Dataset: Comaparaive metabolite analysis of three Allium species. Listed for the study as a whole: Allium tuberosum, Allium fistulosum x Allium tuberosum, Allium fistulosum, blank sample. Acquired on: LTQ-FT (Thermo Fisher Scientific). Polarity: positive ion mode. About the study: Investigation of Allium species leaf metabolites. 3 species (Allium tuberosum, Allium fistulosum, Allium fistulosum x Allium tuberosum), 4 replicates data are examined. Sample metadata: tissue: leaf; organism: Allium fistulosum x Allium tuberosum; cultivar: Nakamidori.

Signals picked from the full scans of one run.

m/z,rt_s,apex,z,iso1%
359.748,459,2.0e4,-,-
612.207,461,2.7e4,-,-
540.946,461,1.9e4,-,-
1119.723,461,1.7e4,-,-
205.065,462,2.7e4,-,-
332.119,462,2.0e4,-,-
380.032,464,8.3e4,-,-
480.157,464,4.8e4,-,-
609.290,464,4.7e4,-,-
406.138,464,2.6e4,-,-
269.813,464,1.5e4,-,-
609.258,466,3.1e4,-,-
287.222,466,1.3e4,-,-
266.232,467,3.8e4,-,-
269.810,467,1.8e4,-,-
249.206,469,4.8e4,-,-
611.286,469,3.0e4,-,-
178.053,471,4.6e4,-,-
182.985,471,1.7e4,-,-
610.294,471,1.5e4,-,-
464.130,473,1.9e4,-,-
294.264,474,3.0e4,-,-
810.895,474,1.7e4,-,-
1495.670,474,1.6e4,-,-
178.053,476,5.2e4,-,-
406.138,476,2.5e4,-,-
224.012,477,2.6e4,-,-
195.088,481,3.2e4,-,-
610.210,481,2.0e4,-,-
376.042,481,2.0e4,-,-
224.012,482,3.1e4,-,-
274.006,482,1.4e4,-,-
275.980,487,3.8e4,-,-
410.038,489,3.8e4,-,-
219.080,489,1.5e4,-,-
818.410,489,1.4e4,-,-
178.054,491,8.9e4,-,-
369.011,491,2.3e4,-,-
229.975,491,1.8e4,-,-
355.099,496,2.5e4,-,-
405.022,498,1.8e4,-,-
274.972,498,1.6e4,-,-
406.138,499,2.3e4,-,-
363.996,501,7.0e4,-,-
321.961,501,3.5e4,-,-
322.969,501,1.7e4,-,-
540.612,503,2.1e4,-,-
317.006,503,1.6e4,-,-
275.980,505,4.7e4,-,-
195.088,506,2.7e4,-,-
178.055,508,1.4e4,-,-
249.206,515,4.6e4,-,-
812.417,519,1.4e4,-,-
379.967,519,1.4e4,-,-
538.148,521,1.5e4,-,-
906.427,525,1.9e4,-,-
333.985,525,1.7e4,-,-
249.206,527,4.6e4,-,-
437.972,527,2.0e4,-,-
182.985,527,1.7e4,-,-
205.064,529,4.5e4,-,-
329.006,531,3.7e4,-,-
438.980,531,2.5e4,-,-
332.978,531,1.3e4,-,-
210.061,532,1.5e4,-,-
274.006,532,1.3e4,-,-
249.206,534,4.9e4,-,-
205.064,534,4.3e4,-,-
294.264,534,2.5e4,-,-
540.612,534,2.5e4,-,-
610.294,534,1.6e4,-,-
906.929,536,1.9e4,-,-
582.207,536,1.6e4,-,-
235.181,539,1.0e5,-,-
481.156,539,1.4e4,-,-
193.554,541,1.6e4,-,-
554.175,544,2.3e4,-,-
628.194,549,1.3e4,-,-
235.181,551,9.7e4,-,-
224.012,551,2.9e4,-,-
455.048,553,2.4e4,-,-
454.040,553,1.7e4,-,-
193.554,556,2.1e4,-,-
464.130,556,1.4e4,-,-
249.206,558,4.2e4,-,-
810.433,558,2.1e4,-,-
349.045,562,1.7e4,-,-
198.185,562,1.7e4,-,-
350.053,564,1.7e4,-,-
249.206,567,4.0e4,-,-
609.299,567,1.8e4,1,33
540.946,567,1.7e4,-,-
195.088,569,2.9e4,-,-
1118.720,569,2.5e4,-,-
274.006,569,1.7e4,-,-
324.207,571,1.5e4,-,-
224.186,574,1.5e4,-,-
508.188,574,1.4e4,-,-
810.432,580,1.8e4,-,-
224.011,583,2.3e4,-,-
274.006,583,2.1e4,-,-
249.206,585,4.4e4,-,-
391.284,587,2.6e4,-,-
249.206,589,3.6e4,-,-
178.053,594,2.3e4,-,-
811.918,596,4.0e4,-,-
469.353,596,4.0e4,1,33
810.875,596,2.5e4,1,18
609.289,598,4.5e4,-,-
182.985,598,1.9e4,-,-
178.053,601,7.5e4,-,-
249.206,602,4.3e4,-,-
681.585,609,5.7e4,-,-
222.061,614,3.0e4,-,-
193.554,615,1.6e4,-,-
235.181,617,9.1e4,-,-
224.186,617,1.3e4,-,-
224.012,618,2.1e4,-,-
463.130,620,4.8e4,-,-
329.006,620,2.3e4,-,-
610.211,620,1.4e4,-,-
454.040,623,1.9e4,-,-
379.001,623,1.3e4,-,-
906.427,625,2.6e4,2,90
210.061,625,1.4e4,-,-
437.973,627,4.3e4,-,-
438.980,627,3.8e4,-,-
455.048,627,2.3e4,-,-
333.985,627,2.3e4,-,-
332.978,627,1.9e4,-,-
647.075,627,1.7e4,-,-
287.980,627,1.5e4,-,-
239.112,629,3.0e4,-,-
370.073,629,2.0e4,-,-
485.058,629,1.9e4,-,-
256.139,631,3.3e4,-,-
268.061,631,1.4e4,-,-
540.946,633,2.3e4,-,-
810.433,636,1.7e4,-,-
198.185,638,1.5e4,-,-
1103.701,638,1.4e4,-,-
195.088,642,2.8e4,-,-
236.184,642,1.9e4,-,-
224.012,646,2.5e4,-,-
274.006,647,3.2e4,-,-
224.012,651,2.9e4,-,-
182.985,651,1.6e4,-,-
370.073,657,2.5e4,-,-
274.006,658,3.4e4,-,-
250.991,662,2.2e4,-,-
324.207,662,1.4e4,-,-
609.289,667,4.3e4,-,-
332.134,667,4.1e4,-,-
469.353,667,3.4e4,-,-
171.076,667,1.5e4,-,-
232.980,671,1.4e4,-,-
224.012,672,2.8e4,-,-
250.991,672,2.4e4,-,-
274.006,676,3.6e4,-,-
540.612,676,2.4e4,-,-
236.184,676,1.9e4,-,-
198.185,676,1.4e4,-,-
249.207,678,2.6e4,-,-
182.985,682,1.9e4,-,-
349.045,686,7.0e4,-,-
209.102,686,4.4e4,-,-
350.053,687,4.5e4,-,-
226.128,687,4.5e4,-,-
417.197,687,4.2e4,-,-
463.130,687,4.1e4,1,14
517.122,687,3.8e4,-,-
309.027,687,2.9e4,-,-
195.088,687,2.9e4,-,-
810.433,687,2.2e4,-,-
1495.663,687,1.4e4,-,-
277.088,689,8.7e4,2,23
678.202,689,5.2e4,-,-
547.700,689,4.0e4,-,-
516.113,689,3.5e4,-,-
256.575,689,3.0e4,-,-
480.157,689,2.2e4,-,-
1146.753,689,2.1e4,1,91
235.181,691,1.0e5,1,17
209.102,691,9.6e4,-,-
193.554,691,5.0e4,-,-
249.206,691,3.9e4,-,-
308.019,691,2.4e4,-,-
454.040,691,1.9e4,-,-
378.039,691,1.6e4,-,-
610.294,691,1.4e4,-,-
195.088,699,2.7e4,-,-
268.061,704,1.8e4,-,-
628.194,706,1.3e4,-,-
307.083,710,2.2e4,-,-
274.006,711,4.5e4,-,-
182.081,711,3.8e4,-,-
227.983,711,1.7e4,-,-
767.244,713,5.6e4,-,-
195.088,715,2.2e4,-,-
307.083,715,1.6e4,-,-
228.990,715,1.4e4,-,-
224.012,717,4.1e4,-,-
274.006,717,4.1e4,-,-
266.232,717,2.9e4,-,-
182.081,720,6.0e4,-,-
266.233,720,2.0e4,-,-
270.155,722,2.5e4,-,-
208.064,724,6.9e4,-,-
173.128,724,3.8e4,-,-
253.128,724,3.1e4,-,-
223.108,726,4.3e4,-,-
381.035,726,1.5e4,-,-
173.128,731,7.1e4,-,-
649.217,732,1.6e4,-,-
810.431,732,1.6e4,-,-
274.006,734,4.4e4,-,-
142.097,737,1.5e4,-,-
132.102,741,2.8e4,-,-
182.081,743,9.6e4,-,-
173.129,743,3.9e4,-,-
610.293,743,1.6e4,-,-
223.104,743,1.4e4,-,-
810.373,744,3.8e4,-,-
664.228,744,1.6e4,-,-
330.118,746,5.2e4,-,-
179.118,747,1.6e4,-,-
224.011,757,4.2e4,-,-
195.087,757,2.6e4,-,-
469.353,760,4.2e4,-,-
612.208,760,1.6e4,-,-
142.097,760,1.4e4,-,-
378.025,760,1.3e4,-,-
179.117,764,5.4e4,-,-
132.102,764,2.3e4,-,-
390.211,766,3.3e4,-,-
811.375,766,1.9e4,-,-
173.129,768,6.8e4,-,-
132.102,768,5.4e4,-,-
910.337,768,4.5e4,-,-
380.300,768,4.0e4,-,-
384.222,768,2.7e4,-,-
610.210,771,1.5e4,-,-
142.097,773,1.6e4,-,-
274.006,775,6.1e4,-,-
253.128,779,4.8e4,-,-
796.270,784,5.8e4,1,31
779.244,784,3.8e4,1,32
798.286,786,8.9e4,1,30
418.093,786,4.3e4,-,-
268.061,786,2.0e4,-,-
881.184,786,1.9e4,-,-
628.193,786,1.7e4,-,-
198.185,786,1.3e4,-,-
236.184,788,2.2e4,-,-
224.185,788,1.3e4,-,-
224.012,790,5.0e4,-,-
1119.722,792,1.6e4,-,-
274.006,794,6.0e4,-,-
142.097,796,1.8e4,-,-
541.280,796,1.7e4,-,-
391.284,798,2.5e4,-,-
224.012,800,4.9e4,-,-
812.416,800,1.4e4,-,-
195.088,803,2.5e4,-,-
274.007,809,5.2e4,-,-
249.206,811,3.7e4,-,-
294.264,811,2.7e4,-,-
206.047,813,3.9e4,-,-
142.097,813,2.1e4,-,-
209.128,815,2.3e4,-,-
300.107,815,2.0e4,-,-
582.207,815,1.4e4,-,-
610.210,816,2.1e4,-,-
539.189,816,1.8e4,-,-
465.008,818,6.3e4,-,-
300.994,818,4.8e4,-,-
168.102,818,4.1e4,-,-
223.075,818,2.0e4,-,-
610.294,818,1.5e4,-,-
282.155,819,8.8e4,-,-
380.032,819,6.5e4,-,-
815.323,819,1.9e4,-,-
376.042,819,1.9e4,-,-
432.222,821,7.6e4,-,-
265.128,821,4.3e4,-,-
484.217,821,3.9e4,-,-
450.233,823,3.9e4,-,-
300.165,823,2.9e4,-,-
524.088,823,2.8e4,-,-
142.098,823,2.4e4,-,-
247.564,823,1.6e4,-,-
576.083,825,7.0e4,-,-
416.040,825,2.2e4,-,-
575.074,825,2.2e4,-,-
346.999,826,6.6e4,-,-
814.320,826,4.4e4,-,-
342.020,826,4.3e4,-,-
206.049,826,2.7e4,-,-
411.089,826,2.5e4,-,-
207.051,826,1.9e4,-,-
612.208,826,1.4e4,-,-
209.128,828,6.0e4,-,-
168.102,831,1.0e5,-,-
1268.784,831,1.9e4,-,-
224.012,833,4.9e4,-,-
270.155,833,3.5e4,-,-
142.097,833,2.4e4,-,-
253.128,835,3.3e4,-,-
274.006,838,6.1e4,-,-
284.062,840,4.0e4,-,-
480.156,841,2.1e4,-,-
397.092,843,3.0e4,-,-
198.185,848,1.8e4,-,-
227.983,850,1.9e4,-,-
224.185,852,1.5e4,-,-
274.006,855,5.3e4,-,-
423.100,855,3.8e4,-,-
142.097,855,3.0e4,-,-
480.157,855,2.0e4,-,-
224.012,857,5.2e4,-,-
810.875,857,3.0e4,-,-
251.102,858,1.7e4,-,-
344.083,860,8.8e4,-,-
394.127,861,5.8e4,-,-
142.097,861,2.1e4,-,-
195.088,863,2.7e4,-,-
812.418,863,1.7e4,-,-
1147.752,863,1.6e4,-,-
266.233,868,3.3e4,-,-
142.097,872,2.7e4,-,-
224.012,873,5.8e4,-,-
417.126,873,3.3e4,-,-
628.194,873,1.5e4,-,-
266.232,875,3.1e4,1,22
306.999,875,2.1e4,-,-
224.012,877,5.4e4,-,-
538.147,877,1.4e4,-,-
274.006,879,4.9e4,-,-
382.170,881,2.1e4,-,-
376.042,883,1.9e4,-,-
1119.724,884,2.5e4,-,-
207.112,886,9.1e4,-,-
540.946,886,3.3e4,-,-
142.097,886,3.0e4,-,-
166.086,888,1.0e5,-,-
398.104,888,2.0e4,-,-
378.025,888,1.5e4,-,-
235.178,890,1.5e4,-,-
376.106,890,1.5e4,-,-
414.284,891,4.2e4,-,-
609.258,891,3.7e4,1,31
166.087,893,5.6e4,-,-
810.891,893,1.4e4,-,-
224.012,895,4.2e4,-,-
610.293,895,1.6e4,-,-
380.032,896,8.4e4,-,-
818.411,898,1.5e4,-,-
274.006,900,4.8e4,-,-
236.184,900,2.7e4,-,-
249.206,902,3.0e4,-,-
195.088,902,2.7e4,-,-
227.983,902,1.8e4,-,-
142.097,903,2.8e4,-,-
306.998,905,3.3e4,-,-
224.012,907,6.0e4,-,-
628.194,907,1.5e4,-,-
935.265,909,5.6e4,1,49
396.089,909,2.1e4,-,-
376.028,911,1.5e4,-,-
251.061,913,2.4e4,-,-
296.170,914,5.3e4,-,-
1103.700,914,1.4e4,-,-
220.118,916,7.5e4,-,-
376.106,916,6.5e4,-,-
494.085,916,3.9e4,-,-
274.008,916,3.7e4,-,-
501.114,916,1.5e4,-,-
632.215,918,2.4e4,-,-
142.097,919,3.6e4,-,-
354.064,921,4.5e4,-,-
729.208,921,2.6e4,-,-
1495.671,923,1.7e4,-,-
686.190,924,5.1e4,-,-
872.206,924,3.3e4,-,-
810.433,924,2.8e4,-,-
224.012,926,6.5e4,-,-
454.003,926,3.1e4,-,-
355.073,926,2.5e4,-,-
203.139,927,4.7e4,-,-
645.120,929,6.3e4,-,-
152.020,930,5.8e4,-,-
609.257,932,3.2e4,-,-
386.994,934,2.7e4,-,-
309.075,934,1.9e4,-,-
292.048,937,3.8e4,-,-
444.079,937,1.6e4,-,-
224.012,939,5.2e4,-,-
267.134,941,3.3e4,-,-
810.447,941,1.3e4,-,-
787.193,942,7.5e4,-,-
